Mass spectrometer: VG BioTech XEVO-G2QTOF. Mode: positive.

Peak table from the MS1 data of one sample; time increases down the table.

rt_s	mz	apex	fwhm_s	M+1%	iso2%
479	128.108	1.1e2	2	-	-
479	169.981	1.8e2	1	-	-
479	111.521	3.1e2	5	-	-
479	110.020	2.5e2	4	-	-
479	163.039	4.3e2	6	-	-
479	90.506	2.9e2	1	-	-
479	186.984	1.4e2	2	-	-
480	160.097	2.6e2	1	-	-
480	91.503	1.6e2	2	-	-
480	94.044	1.2e2	1	-	-
480	223.991	1.9e2	2	-	-
480	142.123	1.8e2	2	-	-
480	112.518	1.7e2	5	-	-
480	171.151	1.1e2	2	-	-
480	295.229	1.9e2	1	-	-
480	337.203	1.2e2	2	-	-
480	495.244	1.2e2	1	-	-
480	113.016	2.2e2	3	-	-
480	176.093	1.5e2	2	-	-
480	355.106	1.2e2	2	-	-
481	149.931	1.5e2	4	-	-
481	269.209	1.5e2	7	-	-
481	182.986	1.3e2	2	-	-
481	181.157	1.2e2	3	-	-
482	224.164	3.6e2	2	-	-
482	163.043	1.7e2	3	-	-
482	148.059	1.7e2	3	-	-
482	281.245	3.2e2	4	-	-
482	110.022	1.6e2	3	-	-
482	182.963	1.2e2	2	-	-
482	169.976	1.5e2	4	-	-
483	113.014	1.9e2	1	-	-
483	269.215	1.4e2	1	-	-
483	293.210	1.3e2	2	-	-
483	139.992	2.8e2	2	-	-
483	251.199	1.5e2	8	-	-
483	190.960	1.3e2	3	-	-
483	449.107	1.7e2	4	-	-
483	142.120	2.3e2	2	-	-
483	131.531	1.4e2	5	-	-
483	186.980	1.3e2	1	-	-
483	184.084	1.3e2	2	-	-
483	279.234	1.1e2	2	-	-
484	142.990	1.1e2	3	-	-
484	223.992	1.1e2	3	-	-
484	90.509	1.1e2	2	-	-
484	491.235	3.1e2	2	-	-
484	199.168	1.3e2	2	-	-
484	156.992	1.2e2	2	-	-
484	186.957	1.2e2	2	-	-
485	547.199	2.4e2	2	-	-
485	91.505	2.3e2	2	-	-
485	153.127	1.4e2	2	-	-
485	130.965	1.1e2	2	-	-
485	224.161	3.6e2	1	-	-
485	111.117	1.5e2	5	-	-
485	129.127	2.5e2	5	-	-
485	153.130	1.6e2	5	-	-
485	297.242	1.4e2	3	-	-
485	186.983	1.3e2	2	-	-
486	113.014	1.8e2	2	-	-
486	190.957	1.6e2	5	-	-
486	195.996	1.6e2	2	-	-
486	114.016	1.3e2	5	-	-
486	432.221	3.0e2	3	-	-
486	151.035	1.4e2	2	-	-
486	140.997	1.3e2	4	-	-
487	224.166	2.9e2	2	-	-
487	149.931	2.1e2	6	-	-
487	156.988	1.4e2	4	-	-
487	227.198	1.2e2	4	-	-
488	139.990	3.5e2	4	-	-
488	110.019	2.9e2	4	-	-
488	147.930	1.5e2	5	-	-
488	225.188	1.3e2	4	-	-
488	102.034	1.2e2	4	-	-
488	91.502	2.6e2	3	-	-
488	111.521	2.5e2	7	-	-
489	160.095	2.1e2	4	-	-
489	185.152	1.2e2	3	-	-
489	195.994	1.5e2	2	-	-
490	130.050	2.7e2	4	-	-
490	94.045	1.2e2	4	-	-
490	158.961	3.4e2	4	-	-
490	148.060	2.0e2	3	-	-
490	141.982	1.6e2	3	-	-
490	511.204	1.8e2	2	-	-
491	199.171	2.3e2	1	-	-
491	223.989	1.9e2	3	-	-
491	186.985	1.4e2	2	-	-
491	213.180	1.2e2	5	-	-
491	169.982	1.1e2	4	-	-
491	188.953	1.5e2	1	-	-
491	297.246	1.3e2	2	-	-
491	224.169	4.0e2	2	-	-
491	188.958	2.1e2	1	-	-
491	190.958	1.7e2	5	-	-
491	227.200	1.1e2	2	-	-
492	91.011	1.1e2	2	-	-
492	163.040	3.9e2	2	-	-
492	131.532	2.1e2	2	-	-
492	223.984	1.5e2	2	-	-
492	211.170	1.3e2	5	-	-
492	186.956	1.2e2	1	-	-
492	147.930	1.8e2	3	-	-
493	90.505	4.0e2	1	-	-
493	295.227	1.8e2	5	-	-
493	279.240	1.1e2	1	-	-
493	91.502	1.8e2	6	-	-
493	182.961	1.6e2	3	-	-
493	175.150	1.2e2	1	-	-
493	297.238	1.8e2	1	-	-
493	223.990	1.2e2	2	-	-
494	160.097	1.7e2	3	-	-
494	156.988	2.2e2	1	-	-
494	176.092	1.4e2	2	-	-
494	113.101	1.2e2	3	-	-
494	251.205	1.6e2	3	-	-
495	113.016	2.3e2	1	-	-
495	112.519	1.9e2	2	-	-
495	224.164	3.7e2	7	-	-
495	281.247	2.8e2	2	-	-
495	186.981	2.3e2	1	-	-
495	163.033	1.3e2	1	-	-
495	269.212	1.2e2	1	-	-
495	177.163	1.2e2	2	-	-
496	141.979	1.2e2	4	-	-
496	163.041	2.5e2	2	-	-
496	188.955	2.0e2	2	-	-
496	355.101	1.2e2	2	-	-
496	160.099	1.6e2	2	-	-
496	156.992	1.5e2	5	-	-
496	99.512	1.1e2	2	-	-
497	111.118	1.7e2	3	-	-
497	281.255	1.6e2	5	-	-
497	142.127	1.3e2	3	-	-
497	148.060	1.4e2	3	-	-
497	153.127	1.4e2	5	-	-
497	102.032	1.2e2	3	-	-
499	224.167	2.6e2	4	-	-
499	186.954	2.2e2	4	-	-
499	130.966	1.9e2	3	-	-
499	131.535	1.4e2	4	-	-
499	111.113	1.3e2	3	-	-
499	223.985	1.2e2	6	-	-
499	269.208	1.2e2	4	-	-
499	111.520	2.9e2	4	-	-
499	186.978	1.9e2	3	-	-
499	195.992	2.0e2	3	-	-
499	183.137	1.1e2	3	-	-
499	94.044	1.2e2	3	-	-
499	165.980	1.2e2	2	-	-
500	141.982	2.1e2	5	-	-
500	176.092	1.5e2	5	-	-
500	139.989	2.8e2	2	-	-
500	449.106	2.6e2	2	-	-
500	188.959	1.6e2	5	-	-
500	130.046	1.4e2	2	-	-
500	148.063	1.4e2	3	-	-
501	175.149	1.1e2	2	-	-
501	251.166	2.3e2	2	-	-
501	190.958	1.4e2	4	-	-
501	225.195	1.1e2	2	-	-
501	135.115	1.7e2	3	-	-
501	182.963	1.4e2	3	-	-
501	381.085	1.2e2	2	-	-
502	279.231	3.5e2	5	-	-
502	139.987	3.5e2	21	-	-
502	140.996	1.6e2	2	-	-
502	109.521	1.5e2	3	-	-
502	160.092	1.1e2	2	-	-
502	186.980	2.5e2	3	-	-
502	90.503	1.9e2	3	-	-
502	130.049	1.8e2	2	-	-
502	153.128	1.4e2	3	-	-
502	337.212	1.2e2	2	-	-
502	297.243	2.3e2	2	-	-
502	142.126	1.4e2	1	-	-
502	160.981	1.2e2	3	-	-
502	227.199	1.9e2	1	-	-
502	156.989	1.8e2	2	-	-
502	158.002	1.5e2	2	-	-
503	112.517	3.5e2	1	-	-
503	128.949	1.3e2	2	-	-
503	141.981	1.2e2	1	-	-
503	111.522	3.6e2	5	-	-
503	148.059	1.3e2	6	-	-
503	224.165	4.1e2	2	-	-
503	224.156	1.8e2	1	-	-
503	102.034	1.6e2	1	-	-
503	171.143	1.4e2	2	-	-
504	163.038	4.3e2	8	-	-
504	297.241	2.7e2	2	-	-
504	113.015	2.6e2	3	-	-
504	335.199	1.8e2	3	-	-
504	190.954	1.7e2	1	-	-
504	141.985	1.6e2	1	-	-
504	141.983	1.6e2	2	-	-
504	169.977	1.2e2	6	-	-
505	184.981	3.2e2	1	-	-
505	188.953	1.7e2	1	-	-
505	297.246	1.8e2	2	-	-
505	199.169	1.3e2	3	-	-
505	130.053	1.2e2	1	-	-
506	186.958	1.8e2	1	-	-
506	130.048	1.6e2	5	-	-
506	128.952	1.1e2	1	-	-
506	131.533	1.3e2	2	-	-
506	147.931	1.3e2	2	-	-
506	140.992	1.1e2	1	-	-
506	156.991	1.2e2	3	-	-
506	188.958	1.5e2	1	-	-
506	213.188	1.4e2	4	-	-
506	227.198	1.2e2	4	-	-
506	149.932	1.1e2	3	-	-
507	449.109	1.7e2	5	-	-
507	186.954	1.2e2	4	-	-
507	91.503	1.7e2	2	-	-
507	281.246	3.1e2	3	-	-
507	110.019	2.8e2	5	-	-
507	355.103	2.0e2	3	-	-
509	169.980	1.7e2	3	-	-
509	128.107	1.6e2	3	-	-
509	224.165	3.3e2	5	-	-
509	142.122	2.8e2	3	-	-
509	148.063	1.5e2	3	-	-
509	175.147	1.2e2	3	-	-
509	227.203	1.8e2	3	-	-
510	353.213	1.1e2	1	-	-
510	163.035	3.5e2	2	-	-
510	199.166	1.4e2	4	-	-
511	518.321	1.7e2	4	-	-
511	280.235	1.1e2	1	-	-
511	112.518	2.8e2	2	-	-
511	132.529	1.2e2	2	-	-
511	186.980	2.7e2	3	-	-
511	156.991	1.7e2	3	-	-
511	449.101	1.7e2	2	-	-
512	279.228	2.7e2	2	-	-
512	186.954	1.1e2	1	-	-
512	335.203	1.4e2	3	-	-
512	176.091	1.6e2	5	-	-
512	295.227	1.4e2	4	-	-
512	169.975	1.3e2	4	-	-
512	91.005	1.3e2	1	-	-
513	297.238	2.0e2	2	-	-
513	281.257	1.5e2	2	-	-
513	450.106	1.2e2	2	-	-
513	111.523	2.6e2	4	-	-
513	335.193	2.1e2	2	-	-
513	195.173	1.2e2	3	-	-
514	130.051	2.3e2	4	-	-
514	160.100	1.7e2	3	-	-
514	564.409	1.6e2	2	-	-
514	226.179	1.3e2	2	-	-
514	281.244	2.8e2	3	-	-
514	140.995	1.7e2	1	-	-
514	449.110	1.4e2	1	-	-
514	355.103	1.6e2	3	-	-
514	148.061	1.7e2	6	-	-
514	112.520	1.6e2	1	-	-
514	223.991	1.4e2	3	-	-
514	213.180	1.2e2	3	-	-
515	91.503	2.2e2	1	-	-
515	171.149	1.3e2	3	-	-
515	156.989	1.7e2	1	-	-
515	142.122	2.3e2	1	-	-
515	148.056	2.2e2	2	-	-
516	188.957	1.5e2	2	-	-
516	149.931	1.3e2	5	-	-
516	110.021	2.1e2	2	-	-
516	141.980	1.2e2	2	-	-
516	279.234	3.3e2	6	-	-
516	512.307	2.8e2	2	-	-
516	130.046	1.4e2	1	-	-
516	156.994	1.3e2	4	-	-
516	281.249	2.1e2	3	-	-
516	153.126	1.5e2	2	-	-
516	176.087	1.1e2	2	-	-
517	467.242	4.1e2	5	-	-
517	512.301	2.5e2	5	41	-
517	227.197	1.7e2	2	-	-
517	90.507	3.4e2	5	-	-
517	186.980	3.1e2	2	-	-
517	297.242	1.6e2	4	-	-
517	505.188	1.9e2	1	-	-
517	89.506	1.1e2	3	-	-
517	224.159	3.0e2	4	-	-
517	139.991	3.0e2	3	-	-
517	224.169	1.5e2	1	-	-
517	403.223	1.4e2	4	-	-
518	227.201	1.4e2	3	-	-
518	171.149	1.2e2	3	-	-
518	421.219	1.4e2	3	-	-
518	110.017	1.1e2	3	-	-
519	147.930	2.0e2	3	-	-
520	91.506	1.4e2	3	-	-
520	281.244	2.8e2	3	-	-
520	223.985	1.3e2	4	-	-
520	279.229	3.1e2	6	-	-
520	113.016	2.4e2	6	-	-
520	156.989	1.9e2	2	-	-
521	163.041	2.9e2	3	-	-
521	141.984	1.8e2	2	-	-
521	186.978	2.1e2	1	-	-
521	329.249	1.3e2	3	-	-
521	171.145	1.2e2	1	-	-
521	112.516	2.2e2	7	-	-
521	132.529	1.3e2	3	-	-
522	279.234	2.6e2	1	-	-
522	518.319	1.5e2	1	-	-
522	195.992	1.8e2	2	-	-
522	213.185	1.2e2	2	-	-
522	130.048	2.5e2	3	-	-
523	90.503	3.4e2	2	-	-
523	142.122	2.1e2	5	-	-
523	148.063	1.7e2	4	-	-
523	131.532	1.2e2	2	-	-
523	182.960	1.1e2	3	-	-
523	101.070	1.8e2	1	-	-
523	94.043	1.4e2	4	-	-
523	140.996	1.7e2	2	-	-
524	158.000	1.1e2	2	-	-
524	279.234	4.1e2	2	-	-
524	224.160	3.4e2	2	-	-
524	112.519	2.2e2	4	-	-
524	111.521	3.1e2	4	-	-
524	355.102	2.5e2	2	-	-
524	279.230	2.4e2	2	-	-
524	148.058	2.1e2	4	-	-
524	147.933	1.8e2	1	-	-
525	227.198	1.2e2	2	-	-
525	182.961	1.3e2	4	-	-
525	188.955	1.7e2	5	-	-
525	335.192	1.6e2	1	-	-
526	91.504	1.7e2	1	-	-
526	171.145	1.2e2	2	-	-
526	297.252	1.5e2	3	-	-
526	195.994	1.5e2	5	-	-
526	113.017	2.5e2	5	-	-
526	142.119	1.4e2	2	-	-
527	110.019	2.2e2	5	-	-
527	190.958	1.8e2	1	-	-
527	169.974	1.2e2	2	-	-
527	281.253	1.6e2	5	-	-
527	353.210	1.3e2	1	-	-
527	147.930	2.1e2	1	-	-
528	184.981	4.3e2	1	-	-
528	142.125	1.6e2	3	-	-
528	223.992	1.5e2	5	-	-
528	224.157	2.3e2	1	-	-
528	176.093	1.6e2	4	-	-
528	381.082	1.4e2	4	-	-
528	148.061	1.8e2	4	-	-
530	163.039	4.4e2	11	-	-
530	158.960	3.1e2	7	-	-
530	131.533	2.5e2	4	-	-
530	223.987	1.6e2	4	-	-
530	113.103	1.6e2	4	-	-
530	130.967	1.4e2	2	-	-
530	99.511	1.4e2	3	-	-
530	94.044	1.2e2	5	-	-
530	279.230	3.1e2	4	-	-
530	147.933	1.8e2	3	-	-
530	128.105	1.6e2	4	-	-
530	91.501	1.6e2	4	-	-
530	140.993	1.4e2	6	-	-
530	186.981	2.3e2	4	-	-
530	112.518	2.2e2	3	-	-
530	160.980	1.2e2	3	-	-
531	153.127	1.7e2	1	-	-
531	199.166	1.2e2	2	-	-
531	190.956	1.8e2	4	-	-
531	381.074	1.5e2	3	-	-
531	335.194	1.3e2	6	-	-
531	114.017	1.2e2	2	-	-
531	281.250	2.1e2	4	-	-
531	182.964	1.6e2	2	-	-
531	160.093	1.3e2	2	-	-
532	91.504	2.5e2	4	-	-
532	169.977	1.1e2	2	-	-
532	182.961	1.3e2	3	-	-
532	158.962	2.2e2	3	-	-
532	353.205	1.2e2	1	-	-
533	160.098	2.0e2	6	-	-
533	188.960	1.2e2	2	-	-
533	281.245	2.4e2	1	-	-
533	186.984	2.2e2	2	-	-
534	140.996	1.3e2	3	-	-
534	158.960	2.7e2	3	-	-
534	131.533	1.4e2	2	-	-
534	188.957	1.3e2	2	-	-
534	449.109	2.0e2	3	-	-
534	225.193	1.7e2	3	-	-
535	153.128	1.7e2	1	-	-
535	149.931	1.6e2	10	-	-
535	176.089	1.8e2	3	-	-
535	381.083	1.3e2	1	-	-
535	186.979	2.8e2	2	-	-
535	297.248	2.1e2	2	-	-
